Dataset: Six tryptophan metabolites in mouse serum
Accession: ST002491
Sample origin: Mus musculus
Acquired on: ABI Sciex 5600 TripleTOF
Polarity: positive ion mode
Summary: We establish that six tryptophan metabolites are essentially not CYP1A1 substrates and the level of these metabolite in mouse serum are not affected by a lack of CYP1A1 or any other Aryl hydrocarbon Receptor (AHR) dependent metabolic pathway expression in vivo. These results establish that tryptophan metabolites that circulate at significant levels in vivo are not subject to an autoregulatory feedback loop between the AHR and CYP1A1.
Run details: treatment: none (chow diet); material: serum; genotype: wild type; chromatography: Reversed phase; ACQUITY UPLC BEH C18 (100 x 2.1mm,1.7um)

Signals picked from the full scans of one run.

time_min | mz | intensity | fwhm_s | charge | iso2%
0.87 | 110.0085 | 9.0e3 | 10 | - | -
0.95 | 158.9635 | 7.8e3 | 10 | - | -
1.08 | 203.0524 | 1.7e5 | 10 | 1 | 3
1.08 | 384.1207 | 3.0e4 | 8 | - | -
1.08 | 104.1067 | 1.1e4 | 8 | - | -
1.08 | 441.0756 | 6.4e3 | 8 | - | -
1.08 | 261.0113 | 4.9e3 | 8 | - | -
1.12 | 365.1057 | 4.2e4 | 8 | 1 | -
1.12 | 132.0762 | 2.9e4 | 8 | - | -
1.12 | 381.0808 | 4.2e3 | 8 | - | -
1.12 | 97.0281 | 4.1e3 | 8 | - | -
1.17 | 427.0954 | 2.4e4 | 10 | - | -
1.17 | 116.0706 | 7.3e3 | 8 | - | -
1.25 | 527.1580 | 4.2e3 | 8 | - | -
1.25 | 178.9923 | 3.6e3 | 10 | - | -
1.30 | 689.2112 | 1.1e5 | 10 | - | -
1.34 | 160.1331 | 7.2e4 | 13 | - | -
1.38 | 219.0982 | 3.0e3 | 16 | - | -
1.43 | 204.1229 | 2.1e5 | 8 | - | -
1.43 | 79.0208 | 3.0e4 | 8 | - | -
1.43 | 118.0860 | 3.0e4 | 8 | - | -
1.43 | 484.1163 | 1.3e4 | 16 | - | -
1.43 | 556.1377 | 8.6e3 | 18 | - | -
1.43 | 169.0355 | 6.9e3 | 8 | - | -
1.43 | 130.0860 | 6.4e3 | 13 | - | -
1.43 | 123.0549 | 6.0e3 | 23 | - | -
1.43 | 217.0687 | 5.4e3 | 10 | - | -
1.43 | 309.0895 | 3.9e3 | 10 | - | -
1.47 | 182.0811 | 4.7e4 | 8 | 1 | -
1.47 | 165.0546 | 1.8e4 | 8 | - | -
1.47 | 136.0754 | 1.3e4 | 10 | - | -
1.47 | 130.0499 | 9.7e3 | 10 | - | -
1.47 | 267.0597 | 5.5e3 | 10 | - | -
1.47 | 147.0438 | 3.0e3 | 8 | - | -
1.56 | 333.0868 | 8.2e4 | 10 | 1 | -
1.56 | 355.0685 | 8.1e3 | 16 | 1 | 10
1.64 | 215.0165 | 1.0e4 | 26 | 1 | -
1.64 | 404.1754 | 5.0e3 | 13 | 1 | -
1.64 | 335.9778 | 3.0e3 | 16 | 1 | -
1.73 | 153.0409 | 8.1e3 | 18 | - | -
1.86 | 101.0231 | 4.5e3 | 16 | - | -
1.90 | 267.0594 | 4.5e3 | 13 | 1 | -
1.94 | 613.1591 | 3.2e5 | 8 | 1 | 14
1.94 | 307.0838 | 1.9e5 | 8 | 1 | 1
1.94 | 307.5847 | 1.5e5 | 8 | 2 | -
1.94 | 333.0871 | 1.1e5 | 10 | 1 | 5
1.94 | 182.0815 | 6.3e4 | 10 | - | -
1.94 | 165.0549 | 2.7e4 | 8 | 1 | -
1.94 | 484.1174 | 2.1e4 | 8 | - | -
1.94 | 136.0756 | 1.9e4 | 8 | 1 | -
1.94 | 635.1420 | 1.4e4 | 8 | 1 | -
1.94 | 248.1495 | 1.3e4 | 10 | - | -
1.94 | 290.1352 | 8.7e3 | 10 | - | -
1.94 | 344.1342 | 6.1e3 | 8 | - | -
1.94 | 202.1806 | 5.8e3 | 8 | - | -
1.94 | 666.0723 | 5.8e3 | 8 | 1 | 26
1.94 | 298.5704 | 5.5e3 | 8 | - | -
1.94 | 123.0439 | 5.2e3 | 8 | - | -
1.94 | 355.0710 | 5.1e3 | 10 | - | -
1.94 | 147.0440 | 4.2e3 | 8 | - | -
1.94 | 556.1390 | 3.9e3 | 10 | - | -
1.94 | 278.5728 | 3.0e3 | 13 | 2 | -
1.99 | 407.9999 | 1.4e4 | 16 | - | -
1.99 | 322.1074 | 8.7e3 | 10 | 1 | -
1.99 | 455.0903 | 5.2e3 | 16 | 1 | -
1.99 | 229.1551 | 4.5e3 | 13 | 1 | -
2.03 | 291.0713 | 1.4e4 | 8 | - | -
2.03 | 137.0456 | 1.2e4 | 10 | - | -
2.03 | 291.1052 | 7.0e3 | 8 | - | -
2.07 | 386.1135 | 1.3e4 | 10 | - | -
2.12 | 153.0660 | 3.8e3 | 8 | - | -
2.16 | 132.1017 | 6.5e4 | 16 | 1 | -
2.16 | 86.0962 | 2.1e4 | 16 | 1 | -
2.20 | 160.0757 | 6.1e4 | 10 | - | -
2.20 | 155.0814 | 5.2e3 | 8 | - | -
2.20 | 128.0702 | 3.9e3 | 8 | - | -
2.20 | 384.1773 | 3.0e3 | 8 | - | -
2.29 | 218.1390 | 6.2e4 | 8 | - | -
2.29 | 641.1541 | 3.6e3 | 16 | 1 | 31
2.33 | 294.1553 | 2.1e4 | 13 | 1 | -
2.33 | 276.1448 | 1.1e4 | 13 | 1 | -
2.33 | 367.1507 | 3.2e3 | 16 | 1 | -
2.42 | 262.1653 | 7.8e3 | 8 | - | -
2.42 | 655.1707 | 3.2e3 | 10 | 1 | 17
2.46 | 359.1027 | 1.4e4 | 8 | 1 | -
2.51 | 392.1490 | 4.6e3 | 8 | - | -
2.68 | 209.0919 | 3.0e3 | 8 | - | -
2.81 | 265.0795 | 6.3e3 | 8 | - | -
2.81 | 247.1291 | 5.9e3 | 10 | - | -
2.81 | 272.1354 | 2.9e3 | 13 | - | -
2.89 | 166.0859 | 1.5e5 | 10 | 1 | -
2.89 | 120.0802 | 1.2e5 | 10 | - | -
2.89 | 188.0681 | 5.4e3 | 16 | - | -
2.89 | 149.0595 | 4.3e3 | 13 | - | -
2.98 | 328.1396 | 9.4e3 | 8 | - | -
3.02 | 168.0629 | 5.0e3 | 8 | - | -
3.07 | 297.1451 | 6.2e3 | 10 | - | -
3.07 | 87.0803 | 6.0e3 | 8 | - | -
3.20 | 225.0737 | 7.9e3 | 10 | 1 | -
3.28 | 217.1051 | 6.2e3 | 10 | - | -
3.28 | 213.0740 | 4.0e3 | 8 | - | -
3.41 | 232.1545 | 7.4e4 | 10 | - | -
3.41 | 233.1577 | 3.0e4 | 13 | 1 | -
3.50 | 367.1516 | 1.2e4 | 8 | - | -
3.58 | 205.0968 | 1.3e5 | 10 | 1 | 2
3.58 | 188.0700 | 1.3e5 | 16 | - | -
3.58 | 146.0596 | 7.9e3 | 10 | - | -
3.58 | 144.0805 | 5.6e3 | 10 | - | -
3.58 | 227.0792 | 5.6e3 | 10 | - | -
3.58 | 132.0802 | 3.9e3 | 16 | - | -
3.93 | 239.0894 | 4.9e3 | 8 | 1 | -
4.06 | 195.0808 | 1.0e4 | 8 | - | -
4.15 | 169.0859 | 1.9e4 | 8 | 1 | -
4.15 | 151.0753 | 1.2e4 | 8 | - | -
4.15 | 123.0801 | 9.2e3 | 8 | 1 | -
4.23 | 155.0701 | 3.1e3 | 8 | - | -
4.28 | 173.0808 | 3.6e3 | 8 | - | -
4.32 | 213.0733 | 7.2e3 | 8 | - | -
4.40 | 295.1293 | 1.8e4 | 8 | - | -
4.49 | 213.0741 | 5.2e3 | 8 | - | -
4.53 | 54.0084 | 6.9e3 | 236 | - | -
4.53 | 305.1579 | 3.7e3 | 8 | - | -
4.71 | 246.1702 | 1.5e4 | 10 | - | -
4.75 | 202.0474 | 1.5e4 | 10 | 1 | -
4.75 | 180.0654 | 1.0e4 | 16 | - | -
4.75 | 105.0333 | 8.9e3 | 10 | - | -
4.75 | 275.1468 | 5.2e3 | 10 | - | -
4.79 | 253.1048 | 4.5e3 | 8 | - | -
4.84 | 211.0940 | 5.5e3 | 8 | - | -
4.88 | 246.1695 | 1.8e4 | 10 | 1 | -
4.92 | 257.0996 | 6.4e3 | 10 | - | -
4.92 | 217.1068 | 5.1e3 | 13 | - | -
5.01 | 349.1831 | 4.9e3 | 10 | - | -
5.10 | 209.0785 | 1.4e4 | 10 | 1 | -
5.10 | 241.1050 | 3.5e3 | 10 | - | -
5.18 | 485.2742 | 3.0e3 | 13 | 1 | -
5.22 | 227.0890 | 3.1e4 | 8 | - | -
5.22 | 187.0964 | 1.6e4 | 8 | 1 | -
5.27 | 319.1729 | 4.7e3 | 10 | - | -
5.31 | 241.1047 | 6.2e3 | 10 | 1 | -
5.31 | 431.0973 | 6.0e3 | 8 | - | -
5.40 | 227.0889 | 1.8e4 | 8 | 1 | -
5.40 | 321.1661 | 1.1e4 | 13 | 1 | -
5.40 | 187.0965 | 8.2e3 | 16 | - | -
5.40 | 393.2101 | 4.1e3 | 13 | - | -
5.48 | 209.0786 | 7.7e4 | 10 | - | -
5.48 | 123.0799 | 9.8e3 | 10 | 1 | -
5.48 | 169.0857 | 7.4e3 | 10 | - | -
5.48 | 141.0904 | 7.1e3 | 10 | - | -
5.48 | 151.0749 | 4.6e3 | 10 | - | -
5.48 | 563.2315 | 4.0e3 | 8 | 2 | -
5.53 | 271.1152 | 1.8e4 | 8 | - | -
5.57 | 289.1620 | 5.4e3 | 10 | 1 | -
5.66 | 285.1312 | 4.5e4 | 10 | 1 | 3
5.66 | 227.1279 | 1.6e4 | 18 | 1 | -
5.66 | 245.1383 | 9.5e3 | 13 | - | -
5.66 | 316.0608 | 3.2e3 | 18 | - | -
5.74 | 821.3699 | 5.3e5 | 8 | 2 | -
5.74 | 820.8676 | 2.6e5 | 8 | - | -
5.74 | 547.5819 | 6.1e4 | 8 | - | -
5.74 | 554.9093 | 1.5e4 | 8 | - | -
5.74 | 565.8879 | 1.3e4 | 8 | - | -
5.74 | 565.2192 | 1.2e4 | 8 | - | -
5.74 | 847.8261 | 1.0e4 | 8 | - | -
5.74 | 560.2308 | 5.6e3 | 8 | - | -
5.83 | 225.1102 | 3.9e3 | 10 | - | -
6.00 | 197.0784 | 1.5e4 | 8 | - | -
6.00 | 241.1051 | 6.3e3 | 10 | - | -
6.04 | 333.1887 | 4.9e3 | 13 | 1 | -
6.09 | 255.1202 | 6.7e3 | 10 | - | -
6.09 | 373.1470 | 3.1e3 | 23 | 1 | -
6.22 | 186.1124 | 3.5e3 | 8 | - | -
6.26 | 241.1049 | 5.1e4 | 10 | 1 | -
6.26 | 201.1122 | 3.5e4 | 16 | 1 | -
6.26 | 447.0926 | 5.9e3 | 8 | - | -
6.26 | 610.3571 | 4.0e3 | 18 | 1 | -
6.30 | 260.1856 | 2.5e4 | 13 | - | -
6.43 | 241.1048 | 2.7e4 | 10 | - | -
6.43 | 201.1122 | 1.4e4 | 21 | - | -
6.43 | 255.1204 | 6.7e3 | 8 | - | -
6.48 | 377.2146 | 4.7e3 | 13 | 1 | -
6.65 | 241.1048 | 8.9e4 | 8 | 1 | -
6.65 | 313.0608 | 4.9e3 | 10 | - | -
6.78 | 223.0947 | 6.1e3 | 8 | - | -
6.78 | 299.1470 | 4.2e3 | 10 | 1 | -
6.78 | 421.2413 | 3.1e3 | 13 | 1 | -
7.04 | 441.1162 | 1.0e4 | 8 | 1 | -
7.04 | 383.1130 | 3.1e3 | 8 | - | -
7.30 | 171.1010 | 8.3e4 | 10 | - | -
7.30 | 430.1293 | 7.4e4 | 10 | - | -
7.30 | 211.0936 | 7.1e4 | 10 | 1 | -
7.30 | 125.0955 | 4.8e4 | 10 | - | -
7.30 | 153.0908 | 8.0e3 | 10 | - | -
7.30 | 233.0760 | 6.1e3 | 10 | - | -
7.30 | 135.0801 | 4.4e3 | 8 | - | -
7.34 | 283.0501 | 5.5e3 | 10 | - | -
7.38 | 215.1277 | 6.9e4 | 16 | 1 | -
7.38 | 311.1472 | 8.1e3 | 10 | - | -
7.38 | 271.1541 | 3.0e3 | 10 | - | -
7.43 | 313.1627 | 3.4e4 | 8 | - | -
7.43 | 195.0989 | 5.2e3 | 10 | - | -
7.47 | 233.1386 | 1.6e4 | 8 | - | -
7.47 | 518.1811 | 1.3e4 | 10 | - | -
7.47 | 509.2332 | 1.1e4 | 10 | - | -
7.51 | 255.1205 | 9.4e4 | 16 | 1 | -
7.51 | 327.0763 | 4.1e3 | 10 | - | -
7.51 | 269.1361 | 3.9e3 | 13 | - | -
7.51 | 278.1969 | 3.2e3 | 8 | - | -
7.51 | 277.1034 | 3.2e3 | 13 | - | -
7.51 | 435.2573 | 3.2e3 | 16 | 1 | -
7.60 | 313.1628 | 3.2e4 | 8 | 1 | -
7.60 | 273.1705 | 1.6e4 | 8 | - | -
7.60 | 255.1590 | 3.8e3 | 16 | - | -
7.69 | 977.4950 | 2.8e4 | 8 | 1 | -
7.69 | 977.2443 | 2.7e4 | 8 | 2 | -
7.69 | 977.9968 | 1.3e4 | 8 | - | -
7.69 | 982.9908 | 1.2e4 | 8 | - | -
7.69 | 982.7380 | 1.0e4 | 8 | 2 | -
7.69 | 982.4890 | 5.4e3 | 8 | 1 | -
7.69 | 195.0993 | 5.0e3 | 8 | - | -
8.12 | 267.1205 | 4.3e3 | 10 | 1 | -
8.16 | 237.1098 | 6.6e3 | 10 | - | -
8.33 | 249.1101 | 3.0e3 | 10 | - | -
8.38 | 139.1114 | 4.2e3 | 8 | - | -
8.55 | 229.1434 | 3.6e5 | 10 | 1 | 2
8.55 | 269.1362 | 3.1e5 | 10 | 1 | 2
8.55 | 247.1544 | 3.7e4 | 10 | 1 | -
8.55 | 537.2639 | 1.9e4 | 10 | - | -
8.55 | 547.2185 | 1.9e4 | 16 | 1 | 44
8.55 | 171.1016 | 1.5e4 | 8 | - | -
8.55 | 531.2485 | 1.4e4 | 8 | 1 | -
8.55 | 515.2801 | 1.1e4 | 16 | 1 | -
8.55 | 185.1172 | 7.4e3 | 16 | - | -
8.55 | 125.0955 | 6.2e3 | 8 | - | -
8.55 | 211.1326 | 4.0e3 | 13 | - | -
8.55 | 291.1187 | 3.4e3 | 18 | - | -
8.55 | 292.2121 | 3.1e3 | 18 | 1 | -
8.72 | 300.0663 | 5.1e3 | 21 | - | -
8.89 | 355.1363 | 3.7e3 | 16 | - | -
9.11 | 341.1924 | 3.2e3 | 10 | - | -
9.37 | 480.2776 | 6.8e4 | 18 | 1 | 7
9.37 | 516.2984 | 3.0e4 | 16 | 1 | 9
9.37 | 538.2801 | 2.2e4 | 16 | 1 | 8
9.37 | 462.2665 | 8.6e3 | 28 | 1 | 9
9.41 | 498.2880 | 2.9e4 | 13 | 1 | 10
9.54 | 369.1524 | 1.2e4 | 8 | 1 | -
9.58 | 283.1519 | 1.5e5 | 8 | 1 | 2
9.58 | 243.1592 | 4.6e4 | 8 | - | -
9.58 | 261.1700 | 3.6e4 | 8 | 1 | -
9.58 | 306.2274 | 4.2e3 | 10 | - | -
9.58 | 314.0811 | 3.6e3 | 10 | - | -
9.63 | 496.2727 | 8.4e3 | 21 | 1 | -
9.71 | 287.1858 | 1.1e4 | 18 | - | -
9.76 | 199.1330 | 3.4e4 | 10 | - | -
9.76 | 239.1256 | 1.8e4 | 10 | - | -
9.76 | 514.2830 | 1.2e4 | 13 | 1 | -
9.76 | 536.2649 | 3.4e3 | 18 | 1 | -
9.84 | 327.1784 | 3.2e4 | 18 | - | -
9.84 | 328.1832 | 1.9e4 | 10 | - | -
9.89 | 225.1098 | 8.7e3 | 10 | - | -
9.89 | 185.1170 | 4.0e3 | 10 | - | -
9.97 | 213.1095 | 6.3e3 | 10 | 1 | -
10.15 | 972.1433 | 3.7e3 | 8 | - | -
10.15 | 972.4774 | 3.1e3 | 10 | - | -
10.19 | 930.2686 | 1.2e4 | 10 | - | -
10.19 | 930.1676 | 1.1e4 | 10 | - | -
10.19 | 930.3693 | 1.1e4 | 10 | - | -
10.19 | 930.4693 | 9.0e3 | 10 | - | -
10.19 | 845.8815 | 7.1e3 | 10 | - | -
10.19 | 845.6987 | 7.0e3 | 10 | - | -
10.19 | 845.7910 | 6.8e3 | 10 | - | -
10.19 | 930.6696 | 5.8e3 | 10 | - | -
10.19 | 845.9727 | 5.5e3 | 10 | - | -
10.19 | 846.0633 | 4.8e3 | 10 | - | -
10.19 | 930.0675 | 4.6e3 | 10 | 2 | -
10.19 | 929.9672 | 4.1e3 | 10 | 1 | 12
10.19 | 845.6083 | 3.8e3 | 10 | - | -
10.19 | 930.7706 | 3.8e3 | 10 | - | -
10.19 | 846.1557 | 3.5e3 | 10 | - | -
10.28 | 295.1516 | 3.9e3 | 18 | 1 | -
10.45 | 970.2515 | 3.9e4 | 8 | 1 | -
10.45 | 970.5861 | 2.8e4 | 13 | - | -
10.45 | 970.6973 | 2.5e4 | 13 | - | -
10.45 | 970.9210 | 1.6e4 | 10 | 1 | 45
10.45 | 970.1413 | 1.2e4 | 13 | 3 | -
10.45 | 873.4290 | 1.0e4 | 8 | - | -
10.45 | 873.5296 | 9.0e3 | 8 | - | -
10.45 | 873.6284 | 7.5e3 | 8 | - | -
10.45 | 873.3282 | 7.2e3 | 8 | 2 | -
10.45 | 873.7294 | 7.1e3 | 8 | - | -
10.45 | 972.6972 | 5.5e3 | 8 | 3 | -
10.45 | 969.9182 | 4.3e3 | 8 | - | -
10.45 | 873.2296 | 4.1e3 | 8 | 1 | -
10.45 | 972.5855 | 4.0e3 | 10 | 3 | -
10.45 | 988.3694 | 3.8e3 | 10 | - | -
10.45 | 873.9318 | 3.4e3 | 16 | - | -
10.45 | 988.2591 | 3.0e3 | 10 | 3 | -
10.45 | 988.7054 | 3.0e3 | 10 | - | -
10.49 | 970.3633 | 3.7e4 | 10 | 1 | -
10.49 | 971.0295 | 1.1e4 | 10 | 1 | 64
10.49 | 970.0296 | 5.2e3 | 13 | - | -
10.49 | 955.9116 | 3.3e3 | 8 | - | -
10.53 | 427.1934 | 1.7e4 | 13 | - | -
10.53 | 948.4640 | 1.5e4 | 8 | - | -
10.53 | 383.1679 | 1.4e4 | 16 | - | -
10.53 | 948.2427 | 1.0e4 | 8 | 3 | -
10.53 | 948.0194 | 6.1e3 | 8 | 3 | -
10.62 | 968.4743 | 2.2e4 | 13 | 1 | -
10.62 | 968.5852 | 1.7e4 | 8 | 1 | -
10.62 | 968.8082 | 1.3e4 | 8 | - | -
10.62 | 968.9179 | 9.7e3 | 8 | - | -
10.62 | 871.8272 | 6.3e3 | 13 | - | -
10.62 | 871.7265 | 6.2e3 | 13 | - | -
10.62 | 871.9275 | 5.9e3 | 8 | - | -
10.62 | 969.1402 | 4.2e3 | 13 | - | -
10.62 | 872.0270 | 4.1e3 | 8 | - | -
10.62 | 871.6276 | 4.0e3 | 13 | 2 | -
10.66 | 275.1854 | 3.8e4 | 8 | 1 | -
10.66 | 968.3617 | 9.9e3 | 10 | 3 | -
10.66 | 968.1398 | 3.9e3 | 16 | - | -
10.66 | 968.2498 | 3.9e3 | 13 | 1 | -
10.71 | 297.1675 | 1.2e5 | 10 | 1 | 2
10.71 | 257.1747 | 4.0e4 | 8 | 1 | -
10.84 | 464.2821 | 6.6e3 | 16 | - | -
10.88 | 257.1749 | 3.2e4 | 10 | 1 | -
10.92 | 441.2094 | 1.9e4 | 10 | 1 | -
10.92 | 213.1484 | 4.8e3 | 16 | - | -
10.92 | 401.2164 | 4.4e3 | 18 | - | -
10.97 | 981.9161 | 6.6e3 | 8 | 3 | -
10.97 | 981.8052 | 4.3e3 | 13 | 3 | -
11.01 | 516.2990 | 3.1e4 | 18 | 1 | 7
11.05 | 373.2740 | 7.4e4 | 8 | 1 | 3
11.05 | 498.2884 | 3.2e4 | 13 | 1 | 8
11.05 | 355.2632 | 2.8e4 | 8 | 1 | -
11.05 | 431.2770 | 1.2e4 | 8 | 1 | -
11.05 | 391.2846 | 9.0e3 | 8 | 1 | -
11.10 | 397.1834 | 3.9e4 | 13 | 1 | 3
11.10 | 462.2672 | 2.6e4 | 10 | 1 | 15
11.10 | 480.2781 | 2.3e4 | 13 | 1 | 10
11.10 | 538.2807 | 1.5e4 | 13 | 1 | 10
11.10 | 560.2618 | 4.8e3 | 10 | 1 | 15
11.10 | 569.2096 | 3.2e3 | 16 | 1 | 15
11.18 | 375.2016 | 4.0e3 | 16 | - | -
11.18 | 467.1517 | 3.9e3 | 10 | - | -
11.27 | 239.1254 | 4.1e3 | 8 | - | -
11.27 | 431.2782 | 3.4e3 | 8 | - | -
11.35 | 311.1472 | 2.9e3 | 8 | - | -
11.44 | 429.2614 | 8.1e3 | 8 | - | -
11.44 | 371.2586 | 7.9e3 | 8 | - | -
11.44 | 343.2638 | 3.4e3 | 8 | - | -
11.48 | 391.2842 | 1.1e5 | 8 | - | -
11.48 | 373.2740 | 6.5e4 | 8 | 1 | -
11.48 | 392.2880 | 5.3e4 | 8 | - | -
11.48 | 431.2766 | 4.5e4 | 8 | - | -
11.53 | 397.1833 | 3.9e4 | 8 | 1 | -
11.53 | 355.2631 | 1.6e4 | 10 | 1 | -
11.53 | 257.1741 | 4.4e3 | 10 | - | -
11.53 | 441.2096 | 3.5e3 | 10 | 1 | -
11.57 | 339.1778 | 5.4e3 | 10 | - | -
11.66 | 250.1777 | 4.5e3 | 10 | 1 | -
11.66 | 228.1955 | 3.5e3 | 13 | 1 | -
11.74 | 311.1829 | 9.6e4 | 10 | 1 | 2
11.74 | 271.1904 | 3.6e4 | 10 | 1 | -
11.74 | 411.1988 | 3.6e4 | 10 | 1 | 3
11.74 | 289.2009 | 1.9e4 | 13 | - | -
11.74 | 229.1434 | 9.0e3 | 13 | - | -
11.74 | 407.2783 | 6.9e3 | 8 | - | -
11.74 | 389.2678 | 6.0e3 | 8 | - | -
11.74 | 429.2606 | 5.4e3 | 8 | - | -
11.74 | 371.2062 | 3.1e3 | 8 | 1 | -
11.74 | 251.1254 | 2.9e3 | 10 | - | -
11.96 | 483.2559 | 8.1e3 | 13 | 1 | -
12.00 | 411.1986 | 2.4e5 | 10 | 1 | -
12.00 | 389.2173 | 1.1e5 | 16 | - | -
12.00 | 257.1745 | 2.0e4 | 10 | - | -
12.00 | 406.2434 | 9.3e3 | 10 | 1 | -
12.00 | 442.1295 | 8.2e3 | 10 | - | -
12.00 | 443.2639 | 4.0e3 | 13 | - | -
12.09 | 389.2682 | 2.1e4 | 8 | 1 | -
12.09 | 429.2604 | 4.6e3 | 13 | - | -
12.09 | 371.2579 | 3.5e3 | 8 | 1 | -
12.09 | 512.3345 | 2.9e3 | 16 | 1 | -
12.13 | 457.3301 | 4.5e3 | 10 | 1 | -
12.17 | 54.0085 | 6.9e3 | 163 | - | -
12.22 | 309.1309 | 4.4e3 | 10 | - | -
12.26 | 353.1928 | 2.0e4 | 10 | - | -
12.26 | 423.1980 | 3.7e3 | 10 | 1 | -
12.26 | 455.2246 | 3.5e3 | 10 | 1 | -
12.26 | 397.2192 | 3.5e3 | 13 | 1 | -
12.30 | 425.2130 | 2.7e5 | 10 | 1 | 4
12.30 | 403.2317 | 1.8e5 | 10 | 1 | 3
12.30 | 385.2217 | 4.4e4 | 10 | - | -
12.30 | 257.1742 | 1.3e4 | 10 | - | -
12.30 | 420.2589 | 1.3e4 | 13 | 1 | 3
12.30 | 459.1522 | 8.8e3 | 16 | - | -
12.30 | 448.2892 | 6.5e3 | 10 | - | -
12.30 | 461.1483 | 3.8e3 | 16 | - | -
12.35 | 373.2735 | 2.1e5 | 10 | 1 | -
12.35 | 355.2628 | 1.9e5 | 10 | - | -
12.35 | 431.2759 | 5.7e4 | 10 | 1 | -
